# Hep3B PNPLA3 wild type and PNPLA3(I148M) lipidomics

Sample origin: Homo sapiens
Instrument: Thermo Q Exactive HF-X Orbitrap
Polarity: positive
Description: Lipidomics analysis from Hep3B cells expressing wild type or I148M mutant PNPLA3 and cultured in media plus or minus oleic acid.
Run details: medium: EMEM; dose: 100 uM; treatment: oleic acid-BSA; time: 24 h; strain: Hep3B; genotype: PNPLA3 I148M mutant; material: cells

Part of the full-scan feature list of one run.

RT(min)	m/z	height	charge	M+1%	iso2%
21.64	226.7142	1.1e6	-	-	-
21.64	512.4154	1.0e6	-	-	-
21.64	679.6335	9.8e5	-	-	-
21.64	226.9647	8.4e5	-	-	-
21.64	246.1011	7.8e5	-	-	-
21.65	927.7769	6.4e6	1	62	33
21.65	949.8937	2.5e6	-	-	-
21.65	904.8300	8.4e5	-	-	-
21.67	1022.9086	2.1e6	1	68	-
21.67	989.8468	1.6e6	1	85	-
21.67	730.6603	1.0e6	-	-	-
21.67	628.4993	9.7e5	-	-	-
21.67	338.3412	9.6e5	-	-	-
21.68	703.6256	6.4e6	-	-	-
21.68	937.8634	4.5e6	-	-	-
21.68	901.7623	4.4e6	1	70	-
21.68	551.5028	3.6e6	-	-	-
21.68	922.8738	3.6e6	-	-	-
21.68	967.8787	2.2e6	-	-	-
21.68	1020.8968	1.4e6	-	-	-
21.68	290.2685	1.1e6	-	-	-
21.68	1027.9107	8.9e5	-	-	-
21.68	663.6384	8.4e5	-	-	-
21.68	256.2631	7.0e5	-	-	-
21.70	1538.4757	4.6e6	-	-	-
21.70	383.3670	3.0e6	-	-	-
21.70	759.6727	2.1e6	-	-	-
21.70	1000.9051	1.1e6	-	-	-
21.70	556.4416	1.0e6	-	-	-
21.70	313.1432	7.2e5	-	-	-
21.71	758.6805	3.6e6	-	-	-
21.71	680.6342	2.4e6	-	-	-
21.71	663.6078	2.2e6	-	-	-
21.71	313.3211	2.0e6	-	-	-
21.71	1353.2974	1.3e6	1	75	-
21.71	681.4831	9.4e5	-	-	-
21.71	496.4210	9.1e5	-	-	-
21.73	746.6573	4.5e6	1	19	-
21.73	367.2856	3.7e6	-	-	-
21.73	371.4345	3.7e6	-	-	-
21.73	1316.2983	3.1e6	-	-	-
21.73	1982.9227	2.9e6	-	-	-
21.73	1331.2278	2.3e6	1	93	-
21.73	368.2802	1.1e6	-	-	-
21.73	372.4465	1.1e6	-	-	-
21.74	1309.2500	6.8e6	1	92	42
21.74	674.6711	3.9e6	-	-	-
21.74	219.8721	1.6e6	-	-	-
21.74	271.2416	1.4e6	-	-	-
21.74	452.3941	1.0e6	-	-	-
21.76	247.2418	7.5e6	1	21	-
21.76	273.2574	7.3e6	1	23	-
21.76	229.1950	7.1e6	1	21	-
21.76	233.2262	6.8e6	1	12	-
21.76	219.2106	6.1e6	1	22	-
21.76	201.1637	5.5e6	-	-	-
21.76	217.1950	5.3e6	-	-	-
21.76	313.2886	5.3e6	1	18	-
21.76	261.2574	4.0e6	1	20	-
21.76	651.6074	3.5e6	-	-	-
21.76	221.2262	2.6e6	-	-	-
21.76	205.1949	2.5e6	-	-	-
21.76	327.3044	2.3e6	-	-	-
21.76	285.2574	2.1e6	-	-	-
21.76	255.2105	2.0e6	-	-	-
21.76	235.2419	1.9e6	-	-	-
21.76	386.3778	1.9e6	-	-	-
21.76	219.7604	1.9e6	-	-	-
21.76	724.6599	1.4e6	-	-	-
21.76	202.1670	1.4e6	-	-	-
21.76	302.7934	1.3e6	-	-	-
21.76	737.6963	1.2e6	-	-	-
21.76	231.2107	1.2e6	-	-	-
21.76	739.7029	1.2e6	-	-	-
21.76	219.6492	1.2e6	-	-	-
21.76	219.7666	1.1e6	-	-	-
21.77	203.1794	6.3e6	-	-	-
21.77	245.2262	3.2e6	-	-	-
21.77	299.2731	2.7e6	-	-	-
21.77	207.2105	1.7e6	-	-	-
21.77	1060.9259	1.6e6	1	92	-
21.77	218.9843	1.3e6	-	-	-
21.77	249.2574	1.2e6	-	-	-
21.77	328.3080	1.0e6	-	-	-
21.77	367.3360	8.9e5	-	-	-
21.77	330.0534	8.6e5	-	-	-
21.79	218.9776	3.1e6	-	-	-
21.79	219.0892	2.3e6	-	-	-
21.79	218.8663	2.0e6	3	55	-
21.79	664.4566	1.9e6	-	-	-
21.79	584.4732	1.0e6	-	-	-
21.79	231.0931	6.6e5	-	-	-
21.80	1324.1817	3.9e6	1	102	-
21.80	673.5883	2.6e6	1	48	-
21.80	951.8346	9.3e5	-	-	-
21.82	338.3415	1.3e6	-	-	-
21.82	996.8946	1.3e6	-	-	-
21.83	1943.8191	7.6e6	1	161	107
21.83	998.9103	4.3e6	1	67	-
21.83	419.3153	3.4e6	-	-	-
21.83	1333.2486	2.9e6	1	87	-
21.83	723.5109	1.2e6	1	52	-
21.83	926.8210	9.9e5	-	-	-
21.83	890.8529	7.8e5	-	-	-
21.83	256.2633	7.2e5	-	-	-
21.83	1001.9129	6.3e5	-	-	-
21.83	509.4742	6.2e5	-	-	-
21.83	1022.9095	5.8e5	-	-	-
21.83	371.3152	5.2e5	-	-	-
21.85	1300.2615	4.2e6	1	100	43
21.85	925.8179	9.9e5	-	-	-
21.86	993.9350	1.5e6	-	-	-
21.86	707.6062	1.2e6	1	38	-
21.86	1005.8579	1.1e6	-	-	-
21.86	1398.2845	1.1e6	-	-	-
21.86	725.6110	7.1e5	-	-	-
21.86	571.4611	6.9e5	-	-	-
21.88	1931.8182	6.1e6	1	112	96
21.88	663.4533	4.4e6	-	-	-
21.88	301.2886	3.2e6	-	-	-
21.88	1272.1559	3.0e6	1	88	43
21.88	1896.7461	2.9e6	1	164	-
21.88	683.6557	2.3e6	1	30	-
21.88	210.3061	2.0e6	-	-	-
21.88	680.4800	1.8e6	-	-	-
21.88	1290.2082	1.8e6	1	83	-
21.88	864.8370	1.6e6	1	53	-
21.88	210.1945	1.3e6	-	-	-
21.88	1024.9256	1.2e6	-	-	-
21.88	369.4813	1.0e6	-	-	-
21.88	1312.1905	6.8e5	-	-	-
21.88	1088.9587	6.6e5	-	-	-
21.88	878.8141	5.1e5	-	-	-
21.89	751.6363	4.5e6	1	57	-
21.89	729.6575	3.1e6	1	49	-
21.89	1412.3007	2.1e6	1	60	-
21.89	1411.2961	1.4e6	-	-	-
21.89	1995.8522	1.3e6	-	-	-
21.89	1997.8577	1.3e6	-	-	-
21.89	1938.7830	7.5e5	-	-	-
21.89	732.5491	6.1e5	-	-	-
21.90	1008.8953	5.7e6	1	75	-
21.90	1476.3296	3.9e6	-	-	-
21.90	1612.4971	3.3e6	1	48	-
21.90	659.5982	1.7e6	1	39	-
21.90	969.8871	1.5e6	1	81	-
21.90	204.0977	7.4e5	-	-	-
21.92	1007.8412	7.2e6	1	60	23
21.92	1715.5580	4.0e6	1	103	69
21.92	703.6548	9.1e5	-	-	-
21.92	302.7890	8.4e5	-	-	-
21.92	285.2421	7.4e5	-	-	-
21.93	603.5342	7.5e6	1	43	-
21.93	977.9118	4.3e6	-	-	-
21.93	996.0347	4.1e6	-	-	-
21.93	1028.9576	3.9e6	1	64	-
21.93	978.9010	3.3e6	-	-	-
21.93	997.0511	2.9e6	-	-	-
21.93	1027.9405	2.3e6	-	-	-
21.93	1026.9409	1.9e6	-	-	-
21.93	246.7226	1.8e6	-	-	-
21.93	246.7303	1.6e6	-	-	-
21.93	700.6068	1.6e6	-	-	-
21.93	1690.5446	1.6e6	-	-	-
21.93	246.9738	1.2e6	-	-	-
21.93	246.9808	8.7e5	-	-	-
21.93	380.3369	6.7e5	-	-	-
21.95	214.3783	1.2e6	-	-	-
21.95	214.3847	1.1e6	-	-	-
21.95	686.6565	8.9e5	-	-	-
21.95	290.2688	8.1e5	-	-	-
21.97	577.5185	6.4e6	1	35	-
21.97	952.2483	2.9e6	-	-	-
21.97	969.6598	2.8e6	-	-	-
21.97	718.6462	2.6e6	1	57	-
21.97	214.3810	2.5e6	-	-	-
21.97	961.8054	2.2e6	-	-	-
21.97	953.2378	2.1e6	-	-	-
21.97	970.6783	1.8e6	-	-	-
21.97	1909.7170	1.5e6	-	-	-
21.97	1625.5098	1.4e6	1	80	-
21.97	961.7499	1.1e6	-	-	-
21.97	240.2260	9.8e5	-	-	-
21.97	240.4702	9.2e5	-	-	-
21.97	240.4769	7.9e5	-	-	-
21.98	981.8234	5.6e6	1	76	25
21.98	665.5982	4.1e6	-	-	-
21.98	371.3670	1.4e6	-	-	-
21.98	1335.2660	1.4e6	1	78	-
21.98	240.2189	1.3e6	-	-	-
21.98	512.4157	9.8e5	-	-	-
21.98	644.4943	8.9e5	-	-	-
21.98	663.6406	7.2e5	-	-	-
21.99	1877.7417	3.8e6	1	127	100
21.99	684.6119	2.7e6	-	-	-
21.99	551.5028	2.2e6	1	41	-
21.99	1321.2496	2.1e6	1	87	53
21.99	633.5810	1.5e6	-	-	-
21.99	1295.2336	1.5e6	-	-	-
21.99	605.5472	1.2e6	-	-	-
